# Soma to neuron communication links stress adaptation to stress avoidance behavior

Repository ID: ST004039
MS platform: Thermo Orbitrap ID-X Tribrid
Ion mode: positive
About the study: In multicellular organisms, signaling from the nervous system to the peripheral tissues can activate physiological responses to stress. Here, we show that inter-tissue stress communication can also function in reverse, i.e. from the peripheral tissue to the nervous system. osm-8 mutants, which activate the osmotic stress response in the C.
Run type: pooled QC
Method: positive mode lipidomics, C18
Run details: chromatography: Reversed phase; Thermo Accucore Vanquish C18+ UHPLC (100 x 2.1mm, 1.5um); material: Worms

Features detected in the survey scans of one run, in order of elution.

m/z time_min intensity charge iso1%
258.221 2.52 2.2e5 - -
739.971 2.52 1.5e5 - -
502.274 2.55 2.0e5 - -
756.444 2.55 1.8e5 1 43
261.242 2.55 1.6e5 - -
678.478 2.55 1.5e5 - -
326.378 2.57 5.2e5 - -
580.360 2.57 4.1e5 1 35
842.453 2.57 2.4e5 - -
692.413 2.57 1.8e5 - -
372.347 2.60 3.5e5 - -
622.371 2.60 3.2e5 - -
655.398 2.60 2.9e5 2 79
634.452 2.60 2.6e5 1 29
590.426 2.65 3.0e5 1 36
432.295 2.65 2.9e5 - -
258.279 2.65 2.9e5 - -
364.196 2.65 1.9e5 - -
600.468 2.65 1.8e5 - -
694.407 2.65 1.6e5 - -
618.376 2.67 6.9e5 1 42
512.415 2.67 3.4e5 1 28
556.442 2.67 2.8e5 - -
288.180 2.67 2.6e5 - -
450.358 2.67 2.1e5 - -
284.331 2.67 1.7e5 - -
403.232 2.67 1.7e5 - -
506.287 2.70 6.7e5 1 26
306.240 2.73 5.4e5 1 19
445.636 2.73 4.7e5 3 78
1334.894 2.73 3.8e5 1 67
564.295 2.73 3.3e5 - -
546.400 2.73 3.1e5 1 32
592.327 2.73 2.5e5 - -
515.384 2.73 1.8e5 1 43
1165.747 2.75 1.2e6 1 65
346.274 2.75 6.3e5 1 27
662.402 2.75 3.7e5 1 43
468.389 2.75 3.5e5 1 33
389.254 2.75 3.3e5 3 59
570.825 2.75 3.0e5 2 67
502.374 2.75 2.9e5 - -
360.202 2.75 2.3e5 - -
700.418 2.75 1.7e5 - -
325.274 2.78 4.4e5 - -
344.207 2.78 2.2e5 - -
488.274 2.78 2.0e5 - -
458.347 2.80 2.4e5 - -
908.620 2.80 1.7e5 - -
504.308 2.83 1.6e6 1 32
644.392 2.83 5.8e5 - -
424.363 2.83 3.3e5 - -
660.387 2.83 2.5e5 - -
530.321 2.85 1.2e6 1 27
568.337 2.85 2.6e5 - -
594.376 2.85 2.6e5 - -
538.313 2.85 1.6e5 - -
307.263 2.88 3.4e5 - -
592.360 2.88 2.8e5 1 33
393.755 2.88 1.7e5 - -
400.342 2.90 9.8e5 1 23
786.503 2.90 5.6e5 1 45
380.337 2.90 2.1e5 - -
506.296 2.90 1.9e5 - -
327.337 2.90 1.7e5 - -
272.258 2.93 4.9e5 - -
708.423 2.93 3.2e5 - -
571.326 2.93 2.7e5 - -
732.423 2.93 2.2e5 - -
402.358 2.95 1.6e6 1 25
322.274 2.95 8.6e5 - -
309.279 2.95 5.8e5 1 24
694.429 2.95 3.1e5 1 50
610.371 2.95 2.4e5 - -
457.400 2.95 2.2e5 - -
394.243 2.95 1.7e5 - -
636.387 2.98 7.7e5 1 36
319.284 2.98 3.8e5 1 20
363.310 2.98 1.9e5 - -
710.423 2.98 1.7e5 - -
441.300 2.98 1.5e5 - -
492.324 3.00 4.3e5 - -
475.297 3.00 2.8e5 - -
423.220 3.00 2.6e5 - -
645.396 3.00 2.1e5 - -
431.315 3.00 1.6e5 - -
606.376 3.03 1.3e6 1 34
615.346 3.03 7.0e5 1 47
579.275 3.03 2.8e5 - -
534.354 3.03 2.5e5 - -
732.444 3.03 2.2e5 1 45
557.293 3.06 4.6e5 1 35
275.258 3.06 2.2e5 - -
494.287 3.08 3.0e5 - -
746.440 3.08 2.9e5 - -
600.468 3.08 1.6e5 - -
389.254 3.11 3.4e5 - -
370.368 3.11 3.1e5 - -
374.254 3.11 2.7e5 - -
525.353 3.11 2.2e5 3 124
